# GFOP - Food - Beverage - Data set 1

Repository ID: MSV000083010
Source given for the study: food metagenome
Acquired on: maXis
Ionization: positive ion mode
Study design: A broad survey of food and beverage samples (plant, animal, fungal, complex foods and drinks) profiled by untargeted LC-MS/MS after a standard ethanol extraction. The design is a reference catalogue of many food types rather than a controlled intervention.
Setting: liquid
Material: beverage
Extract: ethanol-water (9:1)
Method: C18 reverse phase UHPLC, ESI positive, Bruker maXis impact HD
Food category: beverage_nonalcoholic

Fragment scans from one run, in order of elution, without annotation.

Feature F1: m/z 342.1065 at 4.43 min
# Main peaks
215.1179 298.1551 299.1574 326.1500
# Other peaks
105.0346 130.9983 132.0450 163.0745 173.0662 213.1011 214.0613 228.0826 239.0869 249.0517 255.1451 267.0771 270.0867 270.1210 277.0539 284.1389 295.0714 327.1516

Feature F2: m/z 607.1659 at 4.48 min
# Main peaks
301.0712 303.0824
# Other peaks
127.0395 153.0141 168.0038 177.0564 286.0454 302.0762 604.2085

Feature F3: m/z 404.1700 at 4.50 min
# Main peaks
119.0497 147.0428 175.0383 207.0635
# Other peaks
91.0532 148.0463 157.0367 176.0407 179.0705 181.0845 208.0683

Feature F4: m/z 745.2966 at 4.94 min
# Main peaks
151.0746 231.0645 232.0677 351.0844 383.1129 384.1177 424.1392 425.1372 578.2059 745.2993
# Other peaks
152.0798 352.0858 357.1346 358.1373 385.1201 550.2069 551.2097 579.2076

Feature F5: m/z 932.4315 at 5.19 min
# Main peaks
120.0795 159.0915 188.0697 205.0957 257.1284 276.1317 285.1219 302.1487 328.1647 373.1861 560.2524 561.2540 932.4314
# Other peaks
189.0748 206.0999 229.1333 258.1315 303.1537 314.1466 374.1914 516.2626 577.2769

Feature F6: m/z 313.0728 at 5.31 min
# Main peaks
105.0322 131.0020 149.0579
# Other peaks
149.0121 150.0598 167.0225 175.0258 239.0397 298.0438

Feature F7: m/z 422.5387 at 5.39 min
# Main peaks
131.0010 149.0118 167.0229 180.9906 377.0150

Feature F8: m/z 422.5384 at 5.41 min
# Main peaks
131.0009 148.9718 149.0092 167.0212

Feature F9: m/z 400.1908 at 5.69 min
# Main peaks
355.0804 373.0920 387.1067 388.1123
# Other peaks
119.0870 142.9999 185.0149 203.0222 245.0322 299.0936 317.0540 327.0837 330.0714 339.0856 340.0955 341.1048 342.1136 345.0944 357.0951 369.0956 370.1036 374.0962

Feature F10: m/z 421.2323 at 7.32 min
# Main peaks
146.9808 149.0111 221.0553 321.1432 419.1822 421.2343
# Other peaks
58.9624 131.0031 167.0236 203.0442 322.1478

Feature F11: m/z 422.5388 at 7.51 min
# Main peaks
130.9995 149.0098 167.0212 297.4861 308.4971 376.5169

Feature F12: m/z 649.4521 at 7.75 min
# Main peaks
337.1043 649.4501
# Other peaks
338.1042
